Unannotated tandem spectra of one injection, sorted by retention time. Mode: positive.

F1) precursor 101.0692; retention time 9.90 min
strong (>30%): 101.0699

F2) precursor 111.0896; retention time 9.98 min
strong (>30%): 111.0900
medium (5-30%): 78.9972 83.9966 88.0031 97.0061
weak (<5%): 98.0057

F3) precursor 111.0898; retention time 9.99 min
strong (>30%): 111.0893
medium (5-30%): 78.9961 88.0039 97.0094
weak (<5%): 86.9348 88.9919 98.1230 106.0129

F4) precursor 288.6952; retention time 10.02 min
strong (>30%): 110.0761 116.0757 251.1587
medium (5-30%): 76.9368 83.0632 86.1016 93.0484 117.0722 118.9744 143.1026 145.9655 150.9563 155.0142 158.1040 179.1342 180.8789 188.8782 191.8758 201.8860 211.1613 218.1034 218.8849 223.8955 226.9110 228.2701 228.8933 231.8937 244.2305 245.9349 246.8727 246.9221 264.8940 271.8823 276.8446 282.9011 284.8937

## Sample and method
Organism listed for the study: Homo sapiens
MS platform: maXis
Setting: anaerobic
Material: culture supernatant
Strain: Bacteroides stercoris CC31F
Extract: SPE, 100% methanol elution
Method: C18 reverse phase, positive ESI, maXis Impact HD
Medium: brain heart infusion broth
Study: HMP cultures full set
Keywords: bacteria, cultures, gut
Repository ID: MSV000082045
